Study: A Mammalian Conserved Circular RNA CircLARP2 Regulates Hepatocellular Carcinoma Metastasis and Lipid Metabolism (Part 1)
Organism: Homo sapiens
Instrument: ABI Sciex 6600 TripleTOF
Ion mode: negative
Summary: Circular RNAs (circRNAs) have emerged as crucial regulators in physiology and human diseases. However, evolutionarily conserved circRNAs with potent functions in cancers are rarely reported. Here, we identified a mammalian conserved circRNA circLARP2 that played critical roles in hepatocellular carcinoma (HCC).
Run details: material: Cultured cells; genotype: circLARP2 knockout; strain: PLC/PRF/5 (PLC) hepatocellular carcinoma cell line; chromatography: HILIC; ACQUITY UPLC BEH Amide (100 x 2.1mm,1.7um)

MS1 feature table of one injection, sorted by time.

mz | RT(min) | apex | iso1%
832.1052 | 12.81 | 4.4e5 | 50
726.6285 | 12.81 | 3.5e5 | 51
831.2413 | 12.81 | 2.5e5 | -
1233.8242 | 12.81 | 2.2e5 | -
1042.7454 | 12.81 | 2.1e5 | -
962.6875 | 12.81 | 1.9e5 | -
846.6523 | 12.81 | 1.8e5 | -
639.5228 | 12.82 | 1.0e6 | 45
821.6347 | 12.82 | 6.9e5 | 48
822.5669 | 12.82 | 6.3e5 | 52
872.6233 | 12.82 | 2.6e5 | -
798.5659 | 12.82 | 2.4e5 | 61
1686.3137 | 12.82 | 2.2e5 | 115
945.6440 | 12.82 | 2.2e5 | -
716.5622 | 12.84 | 9.6e5 | 43
961.6209 | 12.84 | 6.3e5 | 46
1154.7825 | 12.84 | 5.8e5 | 74
1648.3210 | 12.84 | 3.9e5 | 60
823.6745 | 12.84 | 1.4e5 | -
701.5360 | 12.84 | 1.3e5 | -
700.6129 | 12.84 | 1.3e5 | -
1481.1798 | 12.84 | 1.2e5 | 106
1029.6089 | 12.86 | 1.9e5 | 71
793.6187 | 12.86 | 1.4e5 | -
1742.3156 | 12.86 | 1.1e5 | -
1043.7467 | 12.86 | 1.1e5 | -
1207.8099 | 12.88 | 8.0e5 | 97
967.6381 | 12.88 | 8.0e5 | 50
928.6297 | 12.88 | 7.1e5 | 51
844.6097 | 12.88 | 6.5e5 | 51
1161.8040 | 12.88 | 4.5e5 | 72
1084.7163 | 12.88 | 3.9e5 | 56
870.6233 | 12.88 | 2.7e5 | 71
910.6556 | 12.88 | 2.2e5 | 50
951.6823 | 12.88 | 2.2e5 | -
848.5822 | 12.88 | 1.9e5 | 49
1479.2212 | 12.88 | 1.8e5 | 51
889.6207 | 12.88 | 1.7e5 | 52
1035.6273 | 12.88 | 1.6e5 | 61
822.6049 | 12.88 | 1.5e5 | -
996.6167 | 12.88 | 1.3e5 | -
655.5106 | 12.88 | 1.1e5 | -
954.6455 | 12.89 | 6.5e5 | 57
796.5898 | 12.89 | 5.3e5 | 53
1163.7544 | 12.89 | 2.7e5 | 60
852.6533 | 12.89 | 2.3e5 | 60
864.6530 | 12.89 | 2.2e5 | 62
788.5477 | 12.89 | 1.6e5 | -
762.5684 | 12.89 | 1.1e5 | -
1023.6363 | 12.89 | 9.9e4 | -
1192.7991 | 12.91 | 6.0e5 | 72
980.6619 | 12.91 | 3.3e5 | 55
652.5910 | 12.91 | 1.8e5 | -
767.5825 | 12.91 | 9.6e4 | -
626.5754 | 12.93 | 3.5e5 | 45
890.6993 | 12.93 | 2.9e5 | 52
810.6049 | 12.93 | 2.2e5 | 55
1478.2175 | 12.93 | 1.7e5 | -
1009.6273 | 12.93 | 1.4e5 | -
909.6429 | 12.93 | 9.7e4 | -
844.6917 | 12.93 | 9.0e4 | -
1570.2719 | 12.93 | 9.0e4 | -
973.6587 | 12.93 | 8.9e4 | -
769.6263 | 12.95 | 8.8e5 | 55
596.5651 | 12.95 | 3.2e5 | 41
971.6624 | 12.95 | 2.1e5 | -
788.5847 | 12.95 | 1.5e5 | -
1022.6328 | 12.95 | 1.4e5 | -
817.6197 | 12.95 | 1.3e5 | -
1725.3512 | 12.95 | 1.0e5 | 104
1555.2579 | 12.95 | 9.2e4 | -
757.5974 | 12.96 | 9.7e5 | 24
848.6547 | 12.96 | 5.1e5 | 75
1055.6255 | 12.96 | 4.3e5 | 59
915.6355 | 12.96 | 3.8e5 | 62
1738.3463 | 12.96 | 3.2e5 | 128
856.6469 | 12.96 | 2.6e5 | -
824.5807 | 12.96 | 2.0e5 | 57
1123.6137 | 12.96 | 2.0e5 | 48
783.6104 | 12.96 | 1.5e5 | -
842.6749 | 12.96 | 1.5e5 | 81
1002.6020 | 12.96 | 1.3e5 | 61
1039.6476 | 12.96 | 9.8e4 | -
1061.6427 | 12.98 | 3.8e5 | 73
1120.7768 | 12.98 | 3.4e5 | 77
942.6495 | 12.98 | 2.2e5 | -
983.6230 | 12.98 | 1.5e5 | -
718.5751 | 12.98 | 1.5e5 | -
802.5637 | 12.98 | 1.4e5 | -
1129.6294 | 12.98 | 1.3e5 | 63
1010.6371 | 12.98 | 1.2e5 | -
746.5173 | 12.98 | 1.0e5 | -
1198.8091 | 13.00 | 4.1e5 | 63
1234.7695 | 13.00 | 3.7e5 | 67
806.5911 | 13.00 | 1.3e5 | -
890.5531 | 13.00 | 1.1e5 | 57
1156.7544 | 13.00 | 9.4e4 | -
918.6647 | 13.01 | 6.8e5 | 62
248.9616 | 13.01 | 3.3e5 | -
310.9321 | 13.01 | 2.6e5 | -
882.6643 | 13.01 | 2.3e5 | -
824.6667 | 13.01 | 1.8e5 | 49
833.6132 | 13.01 | 1.8e5 | -
908.6799 | 13.01 | 1.7e5 | 50
316.9489 | 13.01 | 1.7e5 | -
743.6121 | 13.01 | 1.5e5 | -
1189.7703 | 13.01 | 1.3e5 | 74
872.5700 | 13.01 | 9.9e4 | -
226.9663 | 13.01 | 9.9e4 | -
696.6178 | 13.03 | 8.6e5 | 53
678.6076 | 13.03 | 8.4e5 | 52
972.7395 | 13.03 | 8.4e5 | 60
1086.7327 | 13.03 | 4.5e5 | 59
746.5722 | 13.03 | 4.5e5 | 61
650.6120 | 13.03 | 2.3e5 | -
1154.7217 | 13.03 | 1.5e5 | -
716.5270 | 13.03 | 1.4e5 | -
703.6030 | 13.03 | 1.3e5 | 70
378.9196 | 13.03 | 1.2e5 | -
1585.2707 | 13.03 | 9.8e4 | 101
814.5612 | 13.03 | 9.4e4 | -
686.5892 | 13.03 | 9.3e4 | -
868.6010 | 13.03 | 8.9e4 | -
1494.9469 | 13.05 | 1.2e6 | 86
840.5774 | 13.05 | 8.0e5 | 47
732.5795 | 13.05 | 6.7e5 | 45
708.6186 | 13.05 | 4.7e5 | 39
622.5804 | 13.05 | 2.4e5 | 50
778.5690 | 13.05 | 2.1e5 | 64
908.5655 | 13.05 | 2.0e5 | 58
1562.9349 | 13.05 | 1.4e5 | 79
873.7030 | 13.05 | 1.3e5 | -
940.6911 | 13.05 | 1.3e5 | -
746.4990 | 13.05 | 1.2e5 | -
990.6529 | 13.07 | 9.3e5 | 60
1409.8939 | 13.07 | 5.2e5 | 83
682.5821 | 13.07 | 3.0e5 | -
916.6069 | 13.07 | 2.5e5 | 59
896.6815 | 13.07 | 1.7e5 | -
1006.6187 | 13.07 | 1.6e5 | -
902.5489 | 13.07 | 1.2e5 | -
1005.7338 | 13.07 | 1.2e5 | -
628.5466 | 13.09 | 1.1e6 | 42
706.5637 | 13.09 | 4.2e5 | 57
984.6358 | 13.09 | 4.1e5 | 56
652.5913 | 13.09 | 3.6e5 | 46
1732.3419 | 13.09 | 3.0e5 | 103
810.5666 | 13.09 | 2.8e5 | 40
876.6572 | 13.09 | 1.9e5 | -
936.5832 | 13.09 | 1.8e5 | 63
953.5945 | 13.09 | 1.7e5 | 72
1618.3446 | 13.09 | 1.6e5 | -
1363.8886 | 13.09 | 1.4e5 | -
677.5870 | 13.09 | 1.4e5 | -
683.6082 | 13.09 | 1.3e5 | -
720.4821 | 13.09 | 1.2e5 | -
1052.6199 | 13.09 | 1.2e5 | -
694.6023 | 13.09 | 8.8e4 | -
898.7021 | 13.10 | 1.1e6 | 48
527.4489 | 13.10 | 7.7e5 | 43
1664.3541 | 13.10 | 6.9e5 | 102
1669.3695 | 13.10 | 6.4e5 | 107
946.7277 | 13.10 | 5.3e5 | 47
893.6861 | 13.10 | 4.1e5 | 47
968.6545 | 13.10 | 3.5e5 | -
938.6354 | 13.10 | 3.2e5 | 57
1619.3478 | 13.10 | 2.8e5 | 38
1582.2669 | 13.10 | 2.6e5 | 79
855.1231 | 13.10 | 2.5e5 | 55
752.5550 | 13.10 | 1.9e5 | -
1608.2808 | 13.10 | 1.7e5 | 95
1058.6402 | 13.10 | 1.6e5 | 54
855.2077 | 13.10 | 1.6e5 | -
1659.3113 | 13.10 | 1.3e5 | -
379.2700 | 13.10 | 1.3e5 | -
1553.2600 | 13.10 | 1.1e5 | -
744.5901 | 13.12 | 3.0e5 | -
1060.7165 | 13.12 | 2.1e5 | 72
1291.8674 | 13.12 | 2.0e5 | 90
647.6170 | 13.12 | 1.7e5 | -
220.1471 | 13.12 | 1.5e5 | -
1673.3779 | 13.12 | 1.4e5 | 157
781.5981 | 13.14 | 8.3e5 | -
1638.3353 | 13.14 | 3.5e5 | 110
1706.3229 | 13.14 | 1.6e5 | 113
1556.2522 | 13.14 | 1.2e5 | 96
1588.2849 | 13.14 | 1.1e5 | -
217.7569 | 13.14 | 1.0e5 | -
764.5824 | 13.14 | 9.6e4 | -
995.6681 | 13.15 | 3.8e5 | 58
729.6178 | 13.15 | 2.7e5 | -
772.5144 | 13.15 | 2.5e5 | -
890.5924 | 13.15 | 1.9e5 | 72
1057.6406 | 13.15 | 1.3e5 | -
766.5424 | 13.15 | 1.0e5 | -
860.1487 | 13.15 | 9.7e4 | -
734.6337 | 13.17 | 6.5e5 | 46
805.5833 | 13.17 | 5.3e5 | -
1643.3569 | 13.17 | 4.1e5 | 116
984.7386 | 13.17 | 3.5e5 | 71
806.6129 | 13.17 | 3.1e5 | 55
849.6648 | 13.17 | 3.0e5 | 55
1612.3192 | 13.17 | 2.6e5 | 101
792.5930 | 13.17 | 2.5e5 | 71
867.6713 | 13.17 | 2.1e5 | -
1711.3429 | 13.17 | 1.8e5 | 100
1474.2676 | 13.17 | 1.4e5 | 95
938.7864 | 13.17 | 1.1e5 | -
1649.3799 | 13.17 | 1.0e5 | -
1030.7452 | 13.19 | 1.2e6 | 61
1373.8487 | 13.19 | 2.1e5 | 110
730.6197 | 13.19 | 2.1e5 | -
654.6061 | 13.19 | 2.0e5 | -
1519.8539 | 13.19 | 2.0e5 | 63
1617.3403 | 13.19 | 1.8e5 | -
943.6485 | 13.19 | 1.6e5 | -
690.2808 | 13.19 | 1.6e5 | -
390.3754 | 13.19 | 1.5e5 | -
927.5751 | 13.19 | 1.2e5 | 82
910.5643 | 13.19 | 1.2e5 | -
962.6873 | 13.19 | 1.1e5 | -
720.6178 | 13.19 | 1.1e5 | -
815.6834 | 13.19 | 1.1e5 | -
917.6506 | 13.19 | 8.9e4 | -
773.6562 | 13.21 | 1.2e6 | 49
964.6366 | 13.21 | 5.5e5 | 49
860.6425 | 13.21 | 3.0e5 | -
989.6542 | 13.21 | 2.6e5 | -
958.6197 | 13.21 | 2.0e5 | 69
1405.8597 | 13.21 | 1.8e5 | 79
700.6125 | 13.21 | 1.8e5 | -
1098.7313 | 13.21 | 1.7e5 | 59
1063.6551 | 13.21 | 1.5e5 | -
325.1855 | 13.21 | 1.5e5 | -
963.6371 | 13.21 | 1.4e5 | -
875.6624 | 13.22 | 3.7e5 | -
969.6558 | 13.22 | 3.4e5 | 55
938.6914 | 13.22 | 2.9e5 | -
670.6018 | 13.22 | 2.7e5 | 55
880.6919 | 13.22 | 2.6e5 | 52
823.6496 | 13.22 | 1.4e5 | -
886.6164 | 13.22 | 1.0e5 | -
1037.6441 | 13.22 | 9.4e4 | -
779.5709 | 13.22 | 9.1e4 | -
732.5794 | 13.24 | 7.5e5 | 49
656.5602 | 13.24 | 4.3e5 | 52
988.6666 | 13.24 | 1.9e5 | -
703.6020 | 13.24 | 1.4e5 | -
936.6726 | 13.24 | 1.0e5 | -
1021.7196 | 13.24 | 9.0e4 | -
939.6848 | 13.26 | 1.2e6 | 59
1072.7168 | 13.26 | 1.1e6 | 68
866.5921 | 13.26 | 5.0e5 | 59
1007.6705 | 13.26 | 3.8e5 | 42
708.6170 | 13.26 | 3.4e5 | -
990.7520 | 13.26 | 3.0e5 | 56
1140.7049 | 13.26 | 2.7e5 | 60
994.7025 | 13.26 | 2.2e5 | 45
934.5808 | 13.26 | 1.4e5 | 61
1134.6886 | 13.26 | 1.3e5 | -
1156.6744 | 13.26 | 1.0e5 | -
1088.6876 | 13.26 | 1.0e5 | -
1036.7559 | 13.28 | 1.1e6 | 57
811.6740 | 13.28 | 9.3e5 | 48
890.6679 | 13.28 | 6.6e5 | 62
1104.7436 | 13.28 | 1.7e5 | 78
1001.6532 | 13.28 | 1.6e5 | 54
980.6185 | 13.28 | 1.3e5 | -
697.5449 | 13.28 | 1.2e5 | 58
789.6160 | 13.28 | 1.2e5 | -
1069.6409 | 13.28 | 9.4e4 | -
1247.8413 | 13.29 | 5.6e5 | 76
836.5832 | 13.29 | 2.4e5 | 61
885.7119 | 13.29 | 2.2e5 | 52
1673.3751 | 13.29 | 1.9e5 | -
858.6272 | 13.29 | 1.7e5 | -
792.6134 | 13.29 | 1.1e5 | -
876.6616 | 13.29 | 1.0e5 | -
900.6741 | 13.31 | 1.2e6 | -
874.6595 | 13.31 | 6.4e5 | -
877.7062 | 13.31 | 5.6e5 | 51
912.6313 | 13.31 | 3.9e5 | -
1201.8358 | 13.31 | 3.0e5 | 56
784.6247 | 13.31 | 2.8e5 | -
1655.3550 | 13.31 | 1.3e5 | 85
794.6102 | 13.31 | 1.2e5 | 48
745.5961 | 13.31 | 1.0e5 | -
1646.3581 | 13.33 | 6.5e5 | 118
938.6450 | 13.33 | 1.5e5 | -
990.6023 | 13.33 | 1.4e5 | 44
997.6282 | 13.33 | 1.3e5 | -
946.6954 | 13.33 | 1.1e5 | -
1027.6460 | 13.33 | 9.3e4 | 70
1740.3532 | 13.33 | 9.0e4 | 95
835.6507 | 13.34 | 8.1e5 | 49
975.6375 | 13.34 | 7.8e5 | 54
894.6625 | 13.34 | 4.2e5 | 57
1043.6254 | 13.34 | 3.8e5 | 63
903.6388 | 13.34 | 3.7e5 | 47
1714.3463 | 13.34 | 3.6e5 | 93
929.6418 | 13.34 | 2.3e5 | 81
846.1244 | 13.34 | 1.7e5 | -
1111.6119 | 13.34 | 1.6e5 | -
1117.6293 | 13.34 | 1.4e5 | 85
1168.7995 | 13.34 | 1.4e5 | 61
1645.3231 | 13.34 | 1.3e5 | -
1782.3263 | 13.34 | 1.2e5 | 113
810.6416 | 13.34 | 1.1e5 | -
1049.6428 | 13.36 | 4.7e5 | 66
862.6690 | 13.36 | 3.5e5 | 68
716.6237 | 13.36 | 2.0e5 | -
959.6603 | 13.36 | 1.9e5 | 81
898.5978 | 13.36 | 1.5e5 | 65
971.6231 | 13.36 | 1.4e5 | 71
1279.7833 | 13.36 | 1.4e5 | 72
1065.6135 | 13.36 | 1.2e5 | -
1357.8002 | 13.38 | 5.2e5 | 68
1351.7830 | 13.38 | 2.0e5 | 68
1305.7830 | 13.38 | 1.7e5 | 108
1238.8176 | 13.38 | 1.6e5 | 69
714.6294 | 13.38 | 1.4e5 | 40
998.6364 | 13.38 | 1.3e5 | -
1211.7967 | 13.40 | 5.2e5 | 74
1274.8013 | 13.40 | 3.2e5 | 73
1243.8063 | 13.40 | 2.1e5 | 86
1160.8072 | 13.40 | 2.0e5 | 60
1425.7887 | 13.40 | 1.3e5 | 72
230.9563 | 13.40 | 1.2e5 | -
1112.6152 | 13.40 | 9.3e4 | -
1373.7699 | 13.40 | 9.1e4 | 126
848.5822 | 13.42 | 9.5e4 | 61
780.5945 | 13.43 | 8.2e5 | 50
620.6010 | 13.43 | 4.4e5 | 37
656.5791 | 13.43 | 4.1e5 | -
871.6579 | 13.43 | 3.0e5 | -
683.5979 | 13.43 | 2.8e5 | -
734.5945 | 13.43 | 2.2e5 | 47
888.6315 | 13.43 | 1.9e5 | 62
813.6687 | 13.43 | 1.6e5 | -
650.6113 | 13.43 | 1.1e5 | 54
834.6197 | 13.43 | 9.9e4 | -
696.6182 | 13.45 | 6.0e5 | 51
728.6438 | 13.45 | 1.3e5 | -
760.6266 | 13.45 | 1.2e5 | 43
810.6856 | 13.47 | 9.4e5 | 46
594.5853 | 13.47 | 5.8e5 | 42
657.5818 | 13.47 | 5.2e5 | 38
630.5624 | 13.47 | 4.5e5 | 38
708.5783 | 13.47 | 2.6e5 | 56
256.9559 | 13.47 | 2.4e5 | -
1397.8947 | 13.47 | 1.9e5 | -
900.7179 | 13.47 | 1.3e5 | 69
948.7118 | 13.47 | 1.3e5 | 50
1232.7639 | 13.47 | 8.9e4 | -
873.6795 | 13.49 | 7.6e5 | -
1197.7891 | 13.49 | 5.4e5 | 59
924.6782 | 13.49 | 5.3e5 | -
1202.7801 | 13.49 | 5.0e5 | 65
1238.7557 | 13.49 | 4.8e5 | 72
1264.7568 | 13.49 | 4.6e5 | 95
1310.7566 | 13.49 | 4.2e5 | 74
874.6943 | 13.49 | 3.0e5 | 79
1270.7692 | 13.49 | 2.4e5 | 73
1400.7278 | 13.49 | 2.0e5 | 86
988.7027 | 13.49 | 2.0e5 | 68
1378.7447 | 13.49 | 1.9e5 | 87
627.5626 | 13.49 | 1.8e5 | 47
1306.7407 | 13.49 | 1.6e5 | 69
890.6996 | 13.49 | 1.4e5 | 76
654.5830 | 13.49 | 1.4e5 | -
1338.7554 | 13.49 | 1.4e5 | 61
1234.7109 | 13.49 | 1.1e5 | -
705.5783 | 13.49 | 1.1e5 | -
1384.7611 | 13.51 | 4.4e5 | 78
1332.7412 | 13.51 | 3.8e5 | 75
941.6692 | 13.51 | 9.5e4 | -
727.6240 | 13.53 | 4.4e5 | 37
898.6610 | 13.53 | 3.8e5 | 51
778.6214 | 13.53 | 3.5e5 | 46
822.6505 | 13.53 | 2.5e5 | -
1385.8925 | 13.53 | 2.5e5 | 86
848.6212 | 13.53 | 1.8e5 | 68
754.6591 | 13.53 | 1.7e5 | 48
1452.7491 | 13.53 | 1.4e5 | 80
893.6723 | 13.53 | 1.2e5 | -
1044.6129 | 13.53 | 9.2e4 | -
922.6962 | 13.54 | 8.3e5 | 62
784.6708 | 13.54 | 6.4e5 | -
700.6054 | 13.54 | 6.1e5 | 54
982.6384 | 13.54 | 2.9e5 | 57
786.6432 | 13.54 | 2.3e5 | 48
964.6599 | 13.54 | 2.1e5 | 65
1050.6272 | 13.54 | 1.2e5 | -
1453.8785 | 13.54 | 1.1e5 | 79
1339.8868 | 13.54 | 8.9e4 | -
746.5951 | 13.56 | 8.6e5 | 47
914.6497 | 13.56 | 7.1e5 | 51
722.6340 | 13.56 | 3.7e5 | 51
760.5152 | 13.56 | 2.8e5 | 40
792.5830 | 13.56 | 2.0e5 | 53
